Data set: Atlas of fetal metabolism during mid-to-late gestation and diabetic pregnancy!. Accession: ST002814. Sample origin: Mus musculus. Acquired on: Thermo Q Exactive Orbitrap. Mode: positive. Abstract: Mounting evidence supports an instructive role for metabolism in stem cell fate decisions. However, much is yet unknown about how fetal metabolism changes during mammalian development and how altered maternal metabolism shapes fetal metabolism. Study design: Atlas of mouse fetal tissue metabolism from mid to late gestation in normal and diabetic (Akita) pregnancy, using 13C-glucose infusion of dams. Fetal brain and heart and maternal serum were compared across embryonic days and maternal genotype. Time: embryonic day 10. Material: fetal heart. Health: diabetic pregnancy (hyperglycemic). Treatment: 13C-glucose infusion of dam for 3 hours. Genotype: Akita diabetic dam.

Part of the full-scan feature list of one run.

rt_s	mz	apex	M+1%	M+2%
1029	273.9590	2.5e4	-	-
1029	420.8808	4.9e3	-	-
1029	100.0395	4.8e3	-	-
1029	153.0503	4.7e3	-	-
1036	215.9729	1.5e4	-	-
1036	198.9612	1.0e4	-	-
1036	196.9664	8.2e3	-	-
1036	218.8948	7.6e3	-	-
1039	162.9286	3.4e4	-	-
1039	297.9592	1.7e4	-	-
1039	340.9143	1.5e4	-	-
1039	356.0047	1.0e4	-	-
1039	220.9367	8.5e3	-	-
1039	222.9457	6.9e3	-	-
1039	212.1219	6.2e3	-	-
1039	278.9271	6.2e3	-	-
1039	198.9050	5.3e3	-	-
1039	314.0483	5.2e3	-	-
1039	334.0476	5.2e3	-	-
1043	122.0062	3.1e4	-	-
1043	296.9251	1.6e4	-	-
1043	294.0550	8.1e3	-	-
1043	162.0701	7.5e3	-	-
1043	260.9110	5.6e3	-	-
1043	159.1012	5.1e3	-	-
1043	118.1204	5.1e3	-	-
1043	213.1229	4.8e3	-	-
1043	110.0602	4.7e3	-	-
1046	120.9722	4.0e4	11	14
1046	212.0141	3.0e4	-	-
1046	142.0052	2.6e4	-	-
1046	222.9202	1.6e4	-	-
1046	212.0731	1.5e4	-	-
1046	178.9682	1.2e4	-	-
1046	362.8967	1.2e4	-	-
1046	215.0757	1.0e4	-	-
1046	406.8862	9.6e3	-	-
1046	120.0235	9.2e3	-	-
1046	202.0680	9.0e3	-	-
1046	126.0524	8.3e3	-	-
1046	376.0164	8.2e3	-	-
1046	121.0188	7.1e3	-	-
1046	380.0200	5.9e3	-	-
1046	331.0010	4.7e3	-	-
1050	142.9478	1.1e5	-	-
1050	203.9553	3.5e4	-	-
1050	218.9480	2.9e4	-	-
1050	182.0233	2.5e4	-	-
1050	136.9495	1.9e4	-	-
1050	184.9608	1.7e4	-	-
1050	212.1185	1.4e4	-	-
1050	238.8979	1.3e4	-	-
1050	244.9018	1.1e4	-	-
1050	262.9375	1.0e4	-	-
1050	264.9329	9.5e3	-	-
1050	260.8793	8.7e3	-	-
1050	284.9194	8.4e3	-	-
1050	306.9275	6.4e3	-	-
1053	164.9297	1.1e5	-	-
1053	202.9211	8.9e4	-	-
1053	186.9436	8.1e4	10	13
1053	140.9712	6.3e4	-	-
1053	226.9358	6.0e4	13	14
1053	212.0628	4.3e4	-	-
1053	228.9503	2.5e4	-	-
1053	184.9196	2.2e4	-	-
1053	204.9222	2.0e4	-	-
1053	340.0401	1.7e4	-	-
1053	310.9114	1.2e4	-	-
1053	248.9115	9.8e3	-	-
1053	328.9093	8.7e3	-	-
1053	280.9104	8.4e3	-	-
1053	188.0267	6.7e3	-	-
1053	135.0802	4.8e3	-	-
1053	240.9425	4.8e3	-	-
1053	255.0682	4.6e3	-	-
1057	292.9072	5.0e4	-	-
1057	268.8924	4.9e4	-	-
1057	226.9037	4.6e4	-	-
1057	186.9115	4.6e4	-	-
1057	266.8961	3.1e4	-	-
1057	358.8788	3.1e4	-	-
1057	166.0458	2.9e4	-	-
1057	308.8844	2.7e4	-	-
1057	250.9324	2.6e4	-	-
1057	362.0219	2.1e4	-	-
1057	374.8559	1.9e4	-	-
1057	250.8910	1.3e4	-	-
1057	270.8933	1.1e4	-	-
1057	424.0221	1.1e4	-	-
1057	306.9013	7.0e3	-	-
1057	422.8661	5.9e3	-	-
1057	168.0434	5.4e3	-	-
1060	312.9062	2.5e4	-	-
1060	398.8715	2.4e4	-	-
1060	464.8434	2.1e4	-	-
1060	444.8496	1.7e4	-	-
1060	414.8484	1.3e4	-	-
1060	147.1682	9.5e3	-	-
1060	163.0290	8.7e3	-	-
1063	79.0217	9.7e4	-	-
1063	231.1158	1.2e4	-	-
1063	162.0449	5.7e3	-	-
1067	89.1077	1.2e5	-	-
1077	261.1201	3.6e4	-	-
1080	105.0424	2.6e5	-	-
1080	168.9728	1.5e5	-	-
1080	128.9422	5.0e4	-	-
1080	180.9635	3.9e4	-	-
1084	234.8749	1.3e5	-	-
1084	256.0581	1.1e5	-	-
1084	158.1648	9.4e4	-	-
1084	296.8577	6.7e4	-	-
1084	274.8577	6.7e4	-	-
1084	484.8939	6.5e4	-	-
1084	226.9037	4.2e4	-	-
1084	199.1688	3.0e4	-	-
1086	171.1487	2.6e5	-	-
1086	234.9285	1.8e5	-	-
1086	146.1648	1.7e5	-	-
1086	234.9073	1.2e5	-	-
1086	168.9153	1.1e5	-	-
1086	297.0551	8.1e4	-	-
1086	274.9859	6.5e4	-	-
1086	275.0306	6.1e4	-	-
1089	550.8678	2.5e5	-	-
1089	234.9571	2.4e5	-	-
1089	127.9693	1.4e5	-	-
1089	274.9602	1.4e5	-	-
1089	896.2839	1.3e5	97	-
1089	72.7580	1.3e5	-	-
1089	296.9327	1.2e5	-	-
1089	168.9756	1.2e5	-	-
1089	318.9634	1.2e5	-	-
1089	86.5357	1.1e5	-	-
1089	463.8975	1.1e5	-	-
1089	98.3094	1.1e5	-	-
1089	296.9032	9.9e4	-	-
1089	802.7816	9.9e4	-	-
1089	274.8892	8.9e4	-	-
1089	380.9831	7.8e4	-	-
1089	168.9337	7.2e4	-	-
1089	340.8597	6.8e4	-	-
1089	212.9701	6.1e4	-	-
1089	87.7570	5.1e4	-	-
1089	234.9676	4.9e4	-	-
1092	717.3293	3.5e5	-	-
1092	622.3568	2.7e5	67	-
1092	623.8277	2.7e5	-	-
1092	948.7620	2.5e5	19	-
1092	398.8838	2.4e5	-	-
1092	686.3288	2.3e5	68	-
1092	234.8800	2.3e5	-	-
1092	885.2937	2.3e5	-	-
1092	875.7737	2.3e5	-	-
1092	866.7566	1.6e5	-	-
1092	435.8541	1.5e5	-	-
1092	296.9742	1.5e5	-	-
1092	495.8817	1.3e5	-	-
1092	234.8223	1.3e5	-	-
1092	296.8643	1.3e5	-	-
1092	549.3654	1.2e5	-	-
1092	823.2926	1.1e5	-	-
1092	296.7813	1.1e5	-	-
1092	357.9074	1.1e5	-	-
1092	518.3650	9.5e4	-	-
1092	169.9794	9.4e4	-	-
1092	74.9812	9.3e4	-	-
1092	145.9797	9.2e4	-	-
1092	273.9514	8.9e4	-	-
1092	318.7469	7.7e4	-	-
1092	561.8272	7.3e4	-	-
1092	609.8796	7.1e4	-	-
1092	340.9516	6.8e4	-	-
1092	442.9158	6.7e4	-	-
1092	729.7907	6.2e4	-	-
1092	693.8620	6.1e4	-	-
1092	274.7885	6.0e4	-	-
1092	570.8695	6.0e4	-	-
1092	177.9457	5.8e4	-	-
1092	106.9598	5.8e4	-	-
1092	897.7551	5.1e4	-	-
1092	76.2025	5.0e4	-	-
1092	106.9840	4.9e4	-	-
1095	915.7922	3.4e5	-	-
1095	539.8451	3.4e5	-	-
1095	664.3477	3.3e5	64	-
1095	928.7556	3.2e5	-	-
1095	801.3112	3.2e5	-	-
1095	497.8544	2.9e5	-	-
1095	844.7733	2.8e5	-	-
1095	658.7728	2.8e5	-	-
1095	804.7551	2.7e5	-	-
1095	843.3032	2.6e5	61	-
1095	644.3381	2.4e5	51	-
1095	854.2934	2.2e5	59	-
1095	957.7835	2.1e5	-	-
1095	833.7835	2.1e5	-	-
1095	927.2850	2.0e5	66	-
1095	413.8721	2.0e5	-	-
1095	455.8632	1.9e5	-	-
1095	812.3021	1.9e5	63	-
1095	88.9782	1.9e5	-	-
1095	790.3205	1.8e5	67	-
1095	91.2862	1.8e5	-	-
1095	420.8657	1.8e5	-	-
1095	969.2753	1.8e5	128	-
1095	917.7649	1.6e5	-	-
1095	379.9155	1.6e5	-	-
1095	209.9720	1.6e5	-	-
1095	104.0084	1.6e5	-	-
1095	634.8183	1.5e5	-	-
1095	251.9436	1.5e5	-	-
1095	550.8364	1.4e5	-	-
1095	826.7371	1.4e5	-	-
1095	98.3096	1.3e5	-	-
1095	401.8973	1.2e5	-	-
1095	697.3193	1.2e5	85	-
1095	865.2845	1.2e5	-	-
1095	959.7555	1.1e5	-	-
1095	739.3112	1.0e5	-	-
1095	393.8619	1.0e5	-	-
1095	916.2927	9.8e4	-	-
1095	655.3290	9.7e4	-	-
1095	75.2004	8.7e4	-	-
1095	571.3472	7.4e4	-	-
1095	715.8429	6.5e4	-	-
1095	708.3108	6.1e4	-	-
1095	107.6408	6.0e4	-	-
1095	485.8795	5.8e4	-	-
1095	72.0813	5.4e4	-	-
1095	413.8582	5.3e4	-	-
1095	95.8670	5.2e4	-	-
1095	106.9733	5.0e4	-	-
1095	100.7519	4.8e4	-	-
1095	79.7240	4.2e4	-	-
1095	79.7583	2.8e4	-	-
1098	317.9150	3.5e5	28	-
1098	591.3563	3.4e5	-	-
1098	168.8881	3.2e5	-	-
1098	706.3384	3.0e5	84	-
1098	79.6470	2.9e5	-	-
1098	728.3202	2.9e5	47	-
1098	592.8006	2.9e5	-	-
1098	707.8089	2.7e5	-	-
1098	128.9612	2.6e5	-	-
1098	128.9328	2.5e5	-	-
1098	475.8726	2.5e5	-	-
1098	234.9294	2.4e5	-	-
1098	718.8018	2.4e5	-	-
1098	748.3296	2.3e5	71	-
1098	602.3471	2.2e5	58	-
1098	128.9652	2.2e5	-	-
1098	212.0322	2.1e5	-	-
1098	77.2045	2.0e5	-	-
1098	128.9417	1.8e5	-	-
1098	354.8942	1.6e5	-	-
1098	296.9347	1.5e5	-	-
1098	525.8977	1.5e5	-	-
1098	560.3564	1.5e5	92	-
1098	874.3028	1.4e5	54	-
1098	687.8002	1.4e5	-	-
1098	444.8724	1.4e5	-	-
1098	938.2755	1.4e5	-	-
1098	603.8178	1.3e5	-	-
1098	950.7373	1.2e5	-	-
1098	168.9574	1.1e5	-	-
1098	832.3117	1.1e5	90	-
1098	980.2662	1.1e5	-	-
1098	813.7730	1.1e5	-	-
1098	423.8789	1.0e5	-	-
1098	742.7541	1.0e5	-	-
1098	999.7738	1.0e5	-	-
1098	234.9014	1.0e5	-	-
1098	168.9634	9.9e4	-	-
1098	568.8726	9.9e4	-	-
1098	82.0893	9.7e4	-	-
1098	547.8797	9.6e4	-	-
1098	645.8096	9.6e4	-	-
1098	73.7601	9.1e4	-	-
1098	538.3746	8.3e4	-	-
1098	519.8368	8.0e4	-	-
1098	907.2750	8.0e4	-	-
1098	529.3561	7.7e4	-	-
1098	78.4257	7.5e4	-	-
1098	168.9287	7.1e4	-	-
1098	507.3738	6.7e4	-	-
1098	84.3125	6.6e4	-	-
1098	886.7610	6.5e4	-	-
1098	541.8177	6.4e4	-	-
1098	582.3385	6.4e4	-	-
1098	85.5337	6.3e4	-	-
1098	234.9364	5.9e4	-	-
1098	82.0267	5.9e4	-	-
1098	91.4206	5.9e4	-	-
1098	80.8681	5.6e4	-	-
1098	90.1994	5.5e4	-	-
1098	74.2286	5.4e4	-	-
1098	93.6438	5.3e4	-	-
1098	435.8273	5.3e4	-	-
1098	292.9198	5.2e4	-	-
1098	340.8149	5.0e4	-	-
1098	77.6429	4.8e4	-	-
1098	83.0913	4.6e4	-	-
1098	70.7540	3.2e4	-	-
1102	580.3655	2.6e5	-	-
1102	791.7915	2.3e5	-	-
1102	466.8543	2.3e5	-	-
1102	770.3110	2.0e5	63	-
1102	749.8010	1.9e5	-	-
1102	186.9562	1.8e5	-	-
1102	190.9534	1.5e5	-	-
1102	613.3385	1.1e5	-	-
1102	116.0818	1.0e5	-	-
1102	656.8019	8.7e4	-	-
1102	631.8618	8.3e4	-	-
1102	441.9154	8.2e4	-	-
1102	235.0140	8.0e4	-	-
1102	358.8458	7.1e4	-	-
1102	295.9332	7.0e4	-	-
1102	128.9277	6.9e4	-	-
1102	105.9876	6.0e4	-	-
1102	84.9633	5.2e4	-	-
1102	71.5368	5.1e4	-	-
1102	526.7562	4.9e4	-	-
1105	169.0031	2.9e5	-	-
1105	234.9047	2.3e5	-	-
1105	128.9440	1.9e5	-	-
1105	276.9395	1.9e5	-	-
1105	297.0509	9.5e4	-	-
1105	448.8492	9.4e4	-	-
1105	168.9316	8.8e4	-	-
1105	166.9744	6.5e4	-	-
1108	168.9395	2.5e5	-	-
1108	128.9633	2.3e5	-	-
1108	168.9359	1.3e5	-	-
1108	234.9072	1.0e5	-	-
1111	808.7967	1.4e5	-	-
1111	766.8056	1.3e5	-	-
1111	168.9607	9.4e4	-	-
1111	693.8143	9.2e4	-	-
1111	735.8054	8.4e4	-	-
1111	609.8321	7.3e4	-	-
1111	777.7963	6.1e4	-	-
1111	226.9357	4.9e4	-	-
1111	484.8941	4.4e4	-	-
1111	102.0552	3.4e4	-	-
1114	682.8231	1.5e5	-	-
1114	128.9734	1.4e5	-	-
1114	598.8409	1.3e5	-	-
1114	724.8144	1.3e5	-	-
1114	640.8326	1.3e5	-	-
1114	671.8324	1.0e5	-	-
1114	713.8231	8.9e4	-	-
1114	755.8141	5.9e4	-	-
1114	567.8407	5.0e4	-	-
1114	788.7873	4.2e4	-	-
1114	206.9427	3.2e4	-	-
1117	732.8015	2.7e5	-	-
1117	816.7835	2.0e5	-	-
1117	670.8011	1.9e5	-	-
1117	794.8018	1.3e5	-	-
1117	629.8414	1.3e5	-	-
1117	900.7656	1.1e5	-	-
1117	692.7828	8.2e4	-	-
1117	587.8499	7.5e4	-	-
1117	651.8232	7.3e4	-	-
1117	984.7477	6.4e4	-	-
1117	408.8893	6.3e4	-	-
1117	568.7826	6.0e4	-	-
1117	502.8115	5.9e4	-	-
1117	838.7652	5.9e4	-	-
1117	922.7463	4.9e4	-	-
1117	878.7830	4.0e4	-	-
1117	962.7647	3.6e4	-	-
1117	628.8372	3.5e4	-	-
1117	616.8718	3.4e4	-	-
1117	510.9080	2.7e4	-	-
1120	648.8194	3.3e5	12	-
1120	502.8371	3.2e5	-	-
1120	626.8375	3.1e5	-	-
1120	258.9357	2.8e5	-	-
1120	440.8371	2.4e5	-	-
1120	710.8194	2.2e5	-	-
1120	462.8187	2.1e5	-	-
1120	586.8192	2.0e5	-	-
1120	324.9071	1.8e5	-	-
1120	524.8192	1.3e5	-	-
1120	608.8008	1.0e5	-	-
1120	754.7829	1.0e5	-	-
1120	218.9434	9.8e4	-	-
1120	386.9074	9.3e4	-	-
1120	364.9254	9.3e4	-	-
1120	630.7831	6.0e4	-	-
1120	546.8012	5.7e4	-	-
1120	169.0059	4.6e4	-	-
1120	606.8276	4.5e4	-	-
1120	140.9710	4.1e4	-	-
1120	144.9185	3.9e4	-	-
1120	142.9477	3.8e4	-	-
